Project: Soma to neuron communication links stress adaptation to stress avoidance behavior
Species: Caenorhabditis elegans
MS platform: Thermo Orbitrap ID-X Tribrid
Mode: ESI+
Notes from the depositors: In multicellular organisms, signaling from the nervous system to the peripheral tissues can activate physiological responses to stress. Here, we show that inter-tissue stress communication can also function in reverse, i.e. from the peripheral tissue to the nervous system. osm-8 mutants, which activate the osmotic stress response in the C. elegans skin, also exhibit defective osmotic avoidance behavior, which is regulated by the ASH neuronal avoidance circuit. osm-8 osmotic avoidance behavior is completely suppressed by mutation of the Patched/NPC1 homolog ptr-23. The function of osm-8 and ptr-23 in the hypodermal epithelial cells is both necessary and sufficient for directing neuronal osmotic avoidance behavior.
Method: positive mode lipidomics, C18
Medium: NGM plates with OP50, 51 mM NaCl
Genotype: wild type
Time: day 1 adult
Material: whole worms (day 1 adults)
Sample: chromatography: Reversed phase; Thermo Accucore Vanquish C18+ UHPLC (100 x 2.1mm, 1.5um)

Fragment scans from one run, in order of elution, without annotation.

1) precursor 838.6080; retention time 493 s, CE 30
1. 184.053=3.35
2. 184.073=100.00
3. 185.077=7.51
4. 228.931=3.55
5. 319.038=2.47
6. 335.245=2.57
7. 339.288=3.44
8. 479.259=3.00
9. 655.475=3.97
10. 730.302=2.81

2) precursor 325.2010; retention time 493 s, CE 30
1. 68.668=73.63
2. 73.290=83.06
3. 75.089=87.74
4. 123.081=98.83
5. 180.531=100.00
6. 271.727=76.07

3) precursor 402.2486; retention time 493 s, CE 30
1. 70.129=47.09
2. 88.112=100.00
3. 94.204=50.39
4. 102.128=46.31
5. 204.674=47.83
6. 284.735=43.90

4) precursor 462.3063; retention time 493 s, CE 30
1. 59.060=70.75
2. 90.463=77.00
3. 102.127=100.00

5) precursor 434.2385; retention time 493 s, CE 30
1. 56.021=80.13
2. 276.171=90.33
3. 395.217=100.00
4. 413.716=92.87

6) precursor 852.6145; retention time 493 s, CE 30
1. 146.982=46.12
2. 184.074=100.00
3. 301.050=17.91
4. 670.491=77.39

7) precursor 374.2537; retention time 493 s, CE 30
1. 88.112=100.00

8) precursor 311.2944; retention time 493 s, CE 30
1. 61.800=87.21
2. 63.971=96.68
3. 75.517=100.00
4. 123.080=88.72
5. 179.922=99.51

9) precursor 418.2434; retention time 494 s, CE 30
1. 51.981=75.63
2. 63.998=85.69
3. 80.939=72.71
4. 88.112=100.00
5. 316.945=89.60

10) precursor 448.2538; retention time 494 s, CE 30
1. 88.112=100.00
2. 249.017=43.09
3. 318.239=43.51
4. 374.753=39.43

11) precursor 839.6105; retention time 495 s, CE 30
1. 184.073=100.00
2. 185.077=11.04
3. 300.809=3.35
4. 339.292=4.03
5. 623.502=4.99
6. 657.122=3.66
7. 657.944=3.19
8. 701.698=3.36
9. 781.552=4.24

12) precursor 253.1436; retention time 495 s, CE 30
1. 54.857=100.00
2. 74.788=83.50
3. 141.862=81.01
